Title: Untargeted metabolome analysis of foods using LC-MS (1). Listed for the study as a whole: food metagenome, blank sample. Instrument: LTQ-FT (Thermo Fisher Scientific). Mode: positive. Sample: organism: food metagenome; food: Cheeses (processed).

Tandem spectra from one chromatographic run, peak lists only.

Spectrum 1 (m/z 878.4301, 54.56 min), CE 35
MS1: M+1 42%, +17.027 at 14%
319.2597 15
390.0588 256
392.3068 22
487.2391 148
489.2787 843
560.4005 255
565.0565 11
606.1313 210
634.1385 999
634.7604 15
659.2640 117
731.4385 13
792.1473 18
860.4328 47

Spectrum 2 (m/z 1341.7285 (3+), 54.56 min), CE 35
1696.3625 25
1766.7562 49
1793.7159 34
1811.6552 75
1841.1600 87
1858.8000 39
1868.3324 25
1874.4861 39
1881.9861 55
1884.1179 72
1897.1849 27
1899.0082 29
1902.6945 26
1915.4773 45
1923.1586 306
1926.1044 32
1932.5291 40
1938.5804 27
1946.1544 35
1949.7299 104
1952.3059 38
1953.1215 44
1959.3610 284
1960.8170 254
1967.4135 45
1968.7721 167
1971.9846 24
1974.4987 281
1978.5807 33
1980.0333 142
1982.8875 118
1987.9423 21
1990.0627 205
1991.3724 999
1994.8766 54
1997.3420 142

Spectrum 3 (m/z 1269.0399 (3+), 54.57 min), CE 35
1039.7330 230
1040.7734 98
1219.6715 87
1225.4971 95
1334.3331 111
1383.6913 272
1384.4049 436
1675.3862 92
1734.9309 134
1735.8004 80
1786.2662 119
1879.0441 292
1885.7252 96
1905.3391 717
1912.0551 107
1916.8782 159
1927.3470 229
1932.7606 141
1933.9374 390
1938.4222 630
1940.2518 999
1947.1608 131
1949.3000 257
1951.6039 158
1952.3976 194
1956.9392 653
1958.3712 586
1967.9012 704
1970.8749 454
1971.7565 136
1973.9080 144
1974.6324 269
1975.6581 461
1992.4500 326
1998.6122 453
1999.4301 106

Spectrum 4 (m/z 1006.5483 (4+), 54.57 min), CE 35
583.4990 20
968.4878 30
989.5916 39
990.8132 21
1744.9830 25
1758.8787 24
1837.0167 278
1872.1472 21
1875.1176 28
1883.5076 120
1886.6101 79
1892.0133 32
1920.2697 27
1927.0155 190
1930.2672 49
1936.6588 28
1945.9479 309
1953.6705 51
1963.7692 34
1966.3575 80
1968.2330 144
1969.9519 100
1974.9851 54
1980.3824 26
1981.2101 262
1981.8260 21
1982.7792 31
1984.8499 66
1986.1324 76
1987.9518 65
1989.5592 999
1991.4955 94
1992.4896 53
1994.6654 45
1996.0247 82
1998.1531 588

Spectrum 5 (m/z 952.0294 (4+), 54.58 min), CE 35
602.6111 22
887.0417 21
1785.5636 57
1820.6799 34
1828.4050 120
1850.3402 109
1858.3475 39
1862.2034 999
1892.3435 173
1901.2289 172
1906.4379 24
1907.5800 146
1910.0184 29
1929.2155 139
1934.9447 791
1939.9843 47
1945.8181 35
1948.2487 51
1952.9044 115
1955.5623 59
1957.4594 26
1959.8539 25
1962.6331 49
1966.1454 32
1967.0663 30
1967.9470 94
1970.9851 999
1974.1117 383
1975.2186 32
1977.4636 26
1978.6925 21
1982.2107 29
1987.8888 195
1991.2946 104
1992.5082 29
1996.9281 994

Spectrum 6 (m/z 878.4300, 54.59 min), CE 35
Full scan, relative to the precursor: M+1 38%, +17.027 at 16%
245.0266 48
301.3240 11
319.3300 11
390.2505 228
442.0214 16
487.0973 247
489.3611 754
560.3162 281
560.9384 14
566.3718 21
606.2537 105
634.1730 999
634.8776 19
659.3497 53
745.8807 23
747.2750 20

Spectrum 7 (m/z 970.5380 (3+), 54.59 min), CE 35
730.9621 175
859.4394 171
898.6579 114
931.5806 451
940.9908 458
941.6876 94
1029.4788 290
1084.5320 142
1094.8707 133
1151.9269 118
1192.5217 196
1235.4054 430
1320.5948 100
1340.2583 471
1449.6365 88
1846.2511 999
1922.4921 216
1927.0660 697
1929.6799 105
1934.0193 96
1935.3231 506
1936.3997 172
1940.2991 494
1946.4623 129
1954.4719 95
1960.9651 94
1968.6295 85
1970.8741 224
1975.3571 88
1983.5038 370
1986.5403 115
1987.7208 88
1989.7429 75
1991.7255 444
1992.8488 189
1993.7174 348

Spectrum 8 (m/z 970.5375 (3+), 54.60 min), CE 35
576.3636 106
632.9865 88
730.8895 122
742.4348 93
795.5333 84
859.7892 234
880.3787 76
882.6091 76
894.0363 153
898.6026 113
908.4404 114
916.4161 76
931.6714 999
941.2115 585
997.7569 117
1029.4808 406
1084.7437 260
1094.7166 92
1151.7424 131
1192.5067 142
1235.3684 431
1320.4666 89
1340.4244 904
1449.5607 131
1758.7062 103
1861.6459 217
1920.8835 105
1949.0219 138
1961.0424 106
1961.8079 231
1966.5461 190
1967.9426 181
1970.1233 100
1979.7932 117
1986.4540 355
1991.3251 246

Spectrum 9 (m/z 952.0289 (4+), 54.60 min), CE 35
1784.8715 89
1812.1183 119
1828.8842 49
1830.6361 55
1841.8513 100
1844.5844 38
1847.3615 51
1854.1322 216
1877.9218 487
1904.0736 30
1913.5671 41
1915.2209 43
1920.2399 34
1929.3693 999
1930.3910 76
1937.0380 28
1952.9906 118
1954.2742 34
1955.8508 41
1958.5144 77
1959.4518 234
1961.1487 141
1964.9442 62
1967.3167 63
1970.5872 320
1971.4078 91
1972.4050 130
1982.4850 137
1983.1163 184
1984.5134 35
1985.9535 641
1986.8557 487
1992.9401 75
1996.2819 204
1997.5546 648
1998.2396 315

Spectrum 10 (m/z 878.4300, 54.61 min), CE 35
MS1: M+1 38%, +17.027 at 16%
320.1953 252
390.1546 162
391.3262 154
437.5117 198
489.2513 496
490.3102 183
560.3484 219
566.4330 130
597.1080 322
634.0732 999
662.5183 118
679.4202 47
705.5296 136
731.0613 376
749.7798 124
796.9356 241
806.4325 568
821.2639 133
850.3452 677
860.4352 59
861.5811 427
870.6678 358

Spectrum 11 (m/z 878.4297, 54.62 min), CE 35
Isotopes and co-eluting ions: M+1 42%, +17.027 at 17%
245.0857 18
319.0533 19
390.1953 249
471.4385 13
487.2223 150
489.2460 772
542.5499 11
560.3531 214
606.0923 65
634.2458 999
659.3983 34
712.4136 10
731.4038 12
748.8921 17
860.2159 32

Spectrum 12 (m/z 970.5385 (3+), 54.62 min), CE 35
730.9286 126
742.5598 102
795.5408 71
803.3865 75
849.3342 70
859.6749 187
879.8960 99
893.6118 73
898.5325 180
908.8348 81
916.5650 98
921.9587 116
931.5109 813
941.1650 484
1006.4748 78
1029.4863 293
1054.3179 176
1084.6160 269
1094.7592 123
1151.8420 130
1192.5044 293
1227.4521 68
1235.1677 405
1320.4689 75
1340.2921 850
1396.9965 72
1449.4122 199
1758.7800 129
1866.5131 278
1903.8381 212
1914.5790 254
1930.8064 82
1950.5574 999
1985.0721 290
1994.5035 114
1995.9791 585

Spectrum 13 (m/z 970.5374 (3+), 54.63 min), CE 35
547.9095 71
576.4413 105
632.9316 83
731.0070 104
742.3913 109
795.7003 114
859.7225 245
879.8099 104
893.9595 112
898.7537 126
908.4249 86
916.3342 93
921.7098 64
931.7335 892
941.3115 702
997.8627 157
1029.4938 310
1054.3525 78
1084.8239 331
1094.6882 120
1151.8217 204
1192.5126 150
1226.9929 82
1235.1619 310
1235.7925 298
1320.4862 118
1340.4962 999
1396.8608 72
1449.6599 112
1450.7028 61
1758.8085 110
1918.7776 114
1932.7428 87
1954.8798 73
1957.0646 159
1978.6893 306

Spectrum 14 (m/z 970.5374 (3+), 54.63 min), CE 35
787.1690 39
893.9778 41
1812.2247 37
1817.2875 219
1818.3240 67
1831.8385 92
1846.8948 40
1850.1302 57
1903.3048 37
1917.4202 29
1929.0868 30
1932.3250 52
1935.6161 33
1945.1199 52
1949.4244 37
1954.2468 777
1956.3435 936
1957.6434 408
1961.1578 75
1962.7223 76
1965.1960 506
1966.7716 116
1967.9518 168
1970.3788 79
1971.7421 57
1973.1896 613
1974.1505 111
1980.0950 47
1981.8777 315
1985.0007 169
1987.3729 112
1988.0863 999
1988.9137 41
1992.1051 49
1995.8160 74
1997.1005 880

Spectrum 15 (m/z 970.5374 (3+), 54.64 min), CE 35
576.4365 85
632.9969 61
731.1831 121
742.4471 60
795.7271 106
859.5696 175
860.2929 80
880.2847 173
882.8129 88
894.0341 79
898.5778 78
916.3085 61
922.3130 63
931.8300 999
941.3150 487
997.8521 107
1029.4567 237
1030.6941 97
1084.7498 251
1094.7645 90
1151.7472 106
1192.4858 144
1235.5183 432
1236.2927 65
1320.5365 95
1340.5299 778
1341.3197 210
1397.1172 81
1449.6549 118
1645.6906 61
1758.7340 60
1965.8845 170
1983.7039 70
1988.8210 330
1994.5978 90
1996.8558 789

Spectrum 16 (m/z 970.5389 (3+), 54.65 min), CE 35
576.3506 72
730.7913 93
731.4344 96
859.4772 128
860.2126 73
879.9396 116
908.3463 74
931.6518 913
940.9397 253
997.6719 145
1029.5725 108
1047.9774 112
1084.6276 179
1151.8169 108
1192.5717 213
1226.6763 81
1235.3623 541
1320.5887 206
1340.3400 648
1449.5463 82
1866.1080 106
1902.0100 243
1913.9232 351
1919.7914 132
1937.7001 77
1947.7101 112
1969.1569 212
1971.0475 197
1974.5701 164
1983.9734 105
1986.8293 999
1992.8385 85
1993.7200 456
1995.8596 318
1997.0538 85
1998.4066 166

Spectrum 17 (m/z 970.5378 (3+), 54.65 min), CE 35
518.0104 64
576.3420 103
632.9897 61
731.1498 243
742.4532 74
795.5855 116
823.5568 83
859.4598 160
860.1244 85
879.8829 89
893.9123 140
898.7090 124
908.4047 72
916.4721 63
931.7020 999
941.2556 446
997.7749 135
1006.5677 75
1029.5092 276
1030.5037 73
1054.3596 78
1084.8218 263
1094.7473 91
1151.8176 171
1192.5715 190
1235.3817 547
1320.6267 111
1340.4768 938
1449.6702 147
1645.6921 71
1758.8075 135
1759.8094 75
1888.2809 85
1971.9703 86
1974.1306 106
1999.0516 76

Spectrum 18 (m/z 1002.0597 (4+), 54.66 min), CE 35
1758.3920 18
1819.7972 25
1845.1526 47
1850.7899 28
1857.9558 23
1865.1437 16
1881.0961 21
1890.7562 28
1891.8751 55
1902.7003 61
1908.0784 23
1908.7401 55
1919.2805 26
1920.5731 63
1922.7433 63
1927.6041 40
1929.3528 35
1942.9889 80
1947.2452 217
1951.9871 56
1955.1234 999
1959.4254 478
1961.8304 544
1964.7670 69
1967.1283 35
1974.4308 267
1976.4778 61
1981.6498 374
1983.2389 228
1984.5916 182
1986.3635 98
1987.0066 293
1989.0724 40
1989.8107 633
1992.3889 34
1999.9846 20

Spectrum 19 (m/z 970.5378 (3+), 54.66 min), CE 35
576.4649 146
633.1525 81
731.1750 101
742.4155 79
859.7766 236
880.2844 148
882.8455 116
893.8600 108
898.7200 95
908.3992 83
916.3483 78
931.8126 999
941.0309 381
941.8257 237
997.8120 122
1029.5010 260
1030.5336 108
1054.2869 93
1084.8453 251
1094.7760 101
1151.7927 114
1152.9290 76
1192.4437 126
1235.4327 617
1320.5270 84
1340.2450 403
1340.8888 541
1397.0151 110
1449.6311 84
1758.8215 87
1927.0341 361
1985.0936 80
1990.4261 198
1991.9611 529
1992.6248 85
1998.7206 138

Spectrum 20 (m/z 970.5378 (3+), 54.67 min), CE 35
441.3448 23
1741.9943 46
1787.2186 106
1809.9045 38
1828.5594 555
1855.5017 19
1861.2610 100
1884.0338 20
1891.4319 39
1901.2151 22
1902.0023 28
1910.8895 999
1915.2825 62
1921.8910 57
1926.6757 35
1938.2848 118
1940.3380 51
1941.2966 44
1948.5431 24
1950.2010 32
1953.5587 81
1958.6360 29
1960.8368 57
1965.7782 961
1967.8938 389
1970.8347 237
1971.9832 33
1977.5980 78
1978.8499 394
1979.4504 188
1983.3778 156
1984.0353 202
1984.9784 25
1990.3694 141
1991.6140 168
1992.4625 226

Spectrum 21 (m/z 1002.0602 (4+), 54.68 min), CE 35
1807.3407 24
1826.1975 15
1854.9335 15
1855.7186 11
1869.6106 31
1879.4528 42
1880.0691 29
1891.4879 12
1892.8807 34
1896.0736 25
1899.9856 103
1906.8040 23
1909.4646 23
1914.3827 29
1920.5394 19
1922.0920 112
1926.8474 170
1930.1589 30
1944.9008 157
1947.2885 36
1953.5555 124
1960.0299 15
1961.2087 37
1962.0573 26
1963.5920 66
1974.2885 50
1980.2609 66
1984.6459 133
1986.2034 999
1989.3888 76
1990.3522 37
1991.3572 75
1993.6803 61
1994.6754 11
1995.7621 45
1999.9183 245

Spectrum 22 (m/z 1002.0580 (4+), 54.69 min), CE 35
828.5199 25
968.0564 78
969.2405 124
970.4114 27
983.9050 38
984.8884 19
985.7161 20
1032.7864 34
1039.7283 41
1129.1320 21
1482.7949 18
1666.2838 25
1715.7880 18
1857.1300 26
1863.1066 46
1876.8615 18
1877.6720 116
1898.4054 49
1922.5455 39
1930.4889 28
1932.2039 83
1937.3077 38
1938.6964 42
1939.5687 24
1942.0164 60
1946.1649 20
1955.3846 39
1956.9602 41
1970.0573 31
1974.3990 260
1976.9386 890
1982.3461 22
1987.3187 42
1990.7449 20
1993.0204 999
1997.1844 25

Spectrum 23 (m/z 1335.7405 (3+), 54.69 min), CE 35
1039.6619 22
1276.5854 19
1320.5509 24
1321.4258 26
1384.0343 30
1461.0428 33
1483.8682 27
1746.2682 27
1764.1780 20
1813.6292 68
1863.8850 83
1873.7504 54
1883.6536 54
1885.6359 30
1887.5895 108
1923.4377 44
1925.6774 113
1927.5516 33
1932.2018 88
1934.8329 30
1941.1116 222
1954.8700 41
1956.0948 112
1957.6956 172
1961.1434 33
1966.1129 26
1973.0612 999
1977.8182 131
1979.2301 25
1979.8903 23
1982.5223 169
1988.4641 30
1991.8497 19
1993.3773 44
1994.2799 585
1998.1027 988

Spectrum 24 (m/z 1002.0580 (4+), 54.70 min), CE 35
1801.3572 39
1849.6395 212
1868.2687 72
1872.6917 47
1873.8925 48
1890.3269 51
1892.9825 104
1907.7004 105
1909.3153 145
1911.8510 114
1913.3339 148
1914.3082 36
1919.3378 82
1931.9479 98
1938.2620 42
1940.0253 44
1944.5782 123
1953.5281 88
1954.7175 42
1960.5540 168
1962.6971 44
1964.3347 46
1970.0521 133
1972.8627 58
1976.3059 43
1978.6876 33
1983.7493 47
1987.3523 277
1988.0175 34
1990.0795 732
1994.5123 51
1996.1287 999
1997.1141 496
1997.7455 48
1998.5466 141
1999.7992 154

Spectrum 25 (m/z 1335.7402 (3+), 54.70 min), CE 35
1292.3943 53
1318.0063 59
1483.7594 40
1766.3871 64
1872.7625 84
1909.2155 211
1911.2714 81
1917.8152 145
1920.3143 44
1924.5709 68
1925.7341 39
1934.8290 59
1945.2533 178
1946.0360 233
1953.7434 36
1955.5409 138
1956.6552 94
1959.0541 132
1960.6956 94
1963.9133 220
1966.7062 156
1971.8649 81
1972.5081 80
1976.6727 999
1977.4094 61
1983.6554 209
1984.5033 146
1985.1257 88
1986.2118 167
1987.6127 377
1988.6559 219
1990.8967 41
1992.7239 564
1995.2889 725
1997.5280 378
1998.7302 430

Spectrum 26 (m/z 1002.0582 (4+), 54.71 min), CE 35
833.0114 48
969.4846 236
1147.1100 44
1698.0084 44
1835.1135 272
1879.8422 377
1884.3969 65
1898.4122 170
1908.5261 136
1913.5101 173
1918.4592 52
1921.8987 47
1924.2316 317
1939.2679 259
1948.4001 81
1954.7981 59
1955.6493 45
1956.8044 62
1958.5149 69
1959.2156 55
1960.0437 60
1961.4532 89
1963.3251 230
1964.0170 126
1964.6632 169
1967.3464 373
1968.5209 154
1973.0535 677
1974.1896 50
1977.8318 66
1983.9479 141
1988.7966 144
1990.6952 79
1994.1252 93
1998.2092 999
1999.0548 119

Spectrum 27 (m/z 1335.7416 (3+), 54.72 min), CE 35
1264.5725 31
1468.8977 41
1817.0671 63
1849.9099 197
1874.5524 60
1883.2294 33
1897.8353 36
1899.2006 341
1899.9323 404
1904.3337 161
1905.9047 157
1909.5624 102
1912.7751 358
1921.0988 195
1928.0448 43
1929.1453 70
1936.6456 31
1939.1686 35
1944.8176 29
1946.9491 25
1948.0050 177
1952.0221 105
1960.9485 89
1962.8167 31
1964.9142 28
1966.2794 133
1976.2786 45
1977.9532 999
1979.1705 98
1980.3440 211
1981.9376 113
1988.5377 74
1989.4037 404
1994.1794 722
1995.5579 130
1999.6718 81

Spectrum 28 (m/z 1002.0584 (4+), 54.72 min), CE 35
964.8881 35
968.3661 111
969.3157 292
970.0872 29
1021.7498 50
1032.5297 54
1849.1510 34
1878.8455 347
1882.0372 36
1892.3375 106
1901.0442 59
1903.9091 33
1912.3873 42
1924.4899 452
1927.1210 39
1931.6486 229
1932.8752 86
1933.9066 35
1935.5720 72
1937.7347 188
1943.3527 45
1957.6672 35
1959.9832 258
1963.7659 182
1971.4330 111
1973.8186 60
1976.4052 999
1977.0126 358
1978.1439 65
1979.0055 138
1984.5696 143
1988.6515 152
1989.6849 47
1996.0477 62
1997.0175 31
1999.2321 136

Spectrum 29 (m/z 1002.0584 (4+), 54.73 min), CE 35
594.3723 143
741.4856 53
772.5543 61
828.5667 48
902.5979 92
943.5419 49
985.6055 91
1044.7145 60
1577.3857 47
1798.3492 47
1852.5245 833
1877.4471 89
1883.1227 61
1890.3376 84
1890.9916 195
1895.0189 49
1912.0891 109
1916.5974 100
1936.8895 342
1938.3683 48
1939.2883 63
1941.5856 270
1946.0763 999
1950.0365 113
1950.8005 295
1958.0516 51
1964.4006 44
1968.7484 178
1969.5846 190
1973.0778 81
1982.3424 60
1985.4537 330
1989.8077 439
1996.3573 120
1998.9353 164
1999.8339 181

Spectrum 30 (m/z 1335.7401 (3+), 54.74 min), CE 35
1123.9154 26
1138.8713 26
1308.5780 56
1827.2561 135
1837.0668 416
1850.5968 165
1866.0697 28
1883.6633 30
1891.7545 32
1902.7743 35
1908.5121 118
1921.6619 359
1924.3782 29
1927.7775 43
1929.2535 703
1932.3622 43
1933.3704 99
1938.3890 32
1947.1991 28
1949.4119 94
1950.1005 146
1957.0358 52
1960.8323 71
1965.1837 181
1966.6051 39
1969.2001 985
1971.4772 29
1972.2404 44
1981.6229 36
1984.8383 515
1986.4462 68
1988.0613 999
1991.1654 111
1992.1956 203
1996.4049 35
1997.2297 243

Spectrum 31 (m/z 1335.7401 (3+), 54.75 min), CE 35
1220.8062 54
1493.4921 34
1773.8401 24
1794.5663 36
1813.8865 42
1816.8280 56
1840.5204 75
1843.3146 27
1854.0348 91
1865.8235 461
1888.3519 197
1901.6581 119
1913.4149 162
1925.4845 50
1926.3248 297
1927.8690 100
1935.0297 73
1938.4108 82
1939.2247 210
1948.7953 90
1951.9524 275
1969.3707 55
1971.2040 90
1972.2877 27
1976.0715 159
1976.7235 202
1979.0935 31
1980.5284 671
1982.2869 105
1988.7311 133
1990.1296 31
1991.2649 37
1992.5199 243
1996.2581 55
1998.2921 58
1998.9711 999

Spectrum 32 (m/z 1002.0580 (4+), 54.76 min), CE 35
594.2120 59
828.4618 47
892.6515 25
969.2969 35
984.6240 88
985.3755 57
1668.4596 55
1808.3048 30
1825.3523 35
1851.7209 480
1875.0033 31
1877.5560 60
1896.9729 29
1899.0173 31
1899.6340 105
1909.0170 44
1916.1936 51
1920.9406 79
1931.0743 24
1932.8958 24
1935.2284 463
1937.9752 144
1940.7777 45
1950.1542 26
1958.7946 462
1965.4900 580
1968.0660 22
1972.7118 99
1975.9369 155
1978.8859 152
1984.9406 310
1987.6190 999
1988.4264 72
1989.4534 34
1993.3148 70
1995.3846 31

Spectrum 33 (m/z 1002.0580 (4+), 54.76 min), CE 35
984.6160 32
1648.3417 69
1799.3785 170
1803.8347 164
1840.2703 36
1843.4543 36
1860.7498 33
1875.4264 150
1890.4476 63
1897.0807 34
1898.8958 52
1899.9460 53
1909.2274 77
1916.1793 44
1918.6124 151
1931.4581 32
1935.0198 302
1935.9572 97
1938.1871 613
1943.7657 119
1946.7375 183
1950.0023 55
1955.9954 483
1962.5680 391
1964.3572 428
1967.8126 52
1972.5397 140
1975.8204 59
1978.8607 56
1980.2054 67
1984.3563 111
1986.1859 75
1987.5809 999
1993.2904 169
1995.9769 45
1998.1516 133

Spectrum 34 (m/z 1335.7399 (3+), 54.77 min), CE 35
1067.3657 24
1228.9220 37
1792.5128 28
1814.2990 21
1824.4998 999
1832.9420 27
1840.0948 22
1849.3744 27
1860.9723 23
1863.6882 24
1896.9608 29
1903.7833 29
1904.5569 31
1906.0984 50
1909.0109 45
1924.9207 104
1933.2155 66
1947.0222 476
1948.0424 146
1951.4579 25
1956.2058 69
1957.0447 28
1962.6427 38
1965.4998 172
1967.3143 23
1968.3816 53
1969.0658 21
1970.0531 166
1970.8512 503
1972.6681 21
1975.7133 59
1976.3717 162
1984.6375 885
1991.6058 977
1994.0388 45
1997.4989 207

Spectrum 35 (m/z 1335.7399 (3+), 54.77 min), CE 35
1039.8589 15
1786.5458 14
1803.2400 34
1814.2194 24
1827.4103 13
1837.9636 34
1861.4730 19
1866.3503 51
1874.1042 90
1877.7294 14
1881.2826 390
1910.1360 42
1916.6195 16
1920.8221 35
1925.1466 147
1931.9410 319
1933.1774 30
1934.9594 15
1937.5924 16
1942.2159 999
1946.4988 480
1951.6005 19
1958.7429 436
1962.1146 271
1965.8132 166
1966.7821 14
1969.1116 466
1975.5724 50
1976.5841 136
1977.5736 48
1979.8278 91
1981.9457 58
1985.9714 128
1989.2297 34
1993.2316 669
1998.2125 30

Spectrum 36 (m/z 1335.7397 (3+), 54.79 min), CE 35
1813.2961 100
1857.0760 166
1860.3761 65
1865.3866 84
1874.0651 148
1879.2140 112
1887.0232 320
1902.0017 539
1904.7201 868
1908.9618 259
1910.5969 76
1913.2196 77
1916.2478 87
1922.1566 53
1926.3972 191
1931.8665 81
1934.8904 67
1939.9801 76
1941.0892 100
1943.8512 101
1952.5891 48
1954.7360 111
1957.1251 92
1959.9817 214
1961.3435 215
1962.1588 128
1964.9729 108
1968.7194 81
1969.3795 96
1976.9075 348
1980.3831 999
1992.0570 540
1993.7560 150
1996.4055 86
1997.6676 781
1999.1881 612

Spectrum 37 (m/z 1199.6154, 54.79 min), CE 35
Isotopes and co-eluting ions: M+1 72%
425.3425 24
465.1578 21
471.2719 31
473.2358 10
491.2670 166
539.1923 14
542.3798 28
562.4384 17
567.3869 19
570.3320 125
638.2681 33
641.4368 42
664.4026 21
681.3600 43
691.4427 14
709.4607 306
717.4551 41
719.4940 20
735.4062 999
736.1453 11
740.3774 23
790.4171 41
806.4233 341
864.4020 18
905.5947 56
907.5588 14
935.4100 151
963.5668 40
1006.5814 47
1016.5159 41
1034.5413 733
1181.5587 76

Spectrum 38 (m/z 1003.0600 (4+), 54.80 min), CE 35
736.8359 29
974.7295 19
1184.2728 27
1780.0939 16
1805.7501 69
1815.6439 23
1839.7585 41
1857.3787 29
1874.3978 41
1877.9163 29
1883.3547 26
1908.2379 67
1910.3549 201
1917.1936 131
1918.2590 54
1925.1243 23
1927.4475 36
1932.8802 143
1934.0568 17
1938.9996 165
1943.3138 23
1947.1000 117
1958.4381 18
1963.2562 38
1964.1027 32
1964.8680 29
1968.9076 16
1971.5358 634
1978.6119 270
1983.8890 999
1984.5995 92
1990.2609 532
1993.7794 571
1996.4558 142
1998.4929 69
1999.7435 133

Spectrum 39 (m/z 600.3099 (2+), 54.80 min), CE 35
265.2486 26
267.2232 13
295.1272 71
326.2922 15
394.1855 129
420.3049 13
437.2573 82
465.1576 556
491.3419 395
503.8528 38
517.7130 195
541.9100 11
562.3607 53
570.4273 10
577.3010 18
638.3386 71
709.3568 743
735.4012 999
806.4359 244
905.4634 28
935.3972 263
1034.5215 676
1082.4607 13

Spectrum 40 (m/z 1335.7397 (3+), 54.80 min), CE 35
880.5643 30
1000.5319 44
1039.6807 41
1307.5001 54
1396.0802 30
1483.6281 38
1725.2521 64
1775.7542 63
1868.2576 152
1883.6879 32
1886.3895 498
1892.0339 118
1896.0417 46
1901.6525 422
1903.8571 43
1905.9729 189
1911.2546 56
1917.9098 40
1922.6920 30
1923.4779 361
1933.3756 36
1940.7794 57
1944.0007 61
1951.2736 999
1961.8766 189
1964.2571 71
1967.4528 136
1975.8635 115
1978.1139 299
1979.5580 209
1982.3821 30
1991.3035 337
1994.2382 540
1996.1389 432
1998.7264 37
1999.6820 62
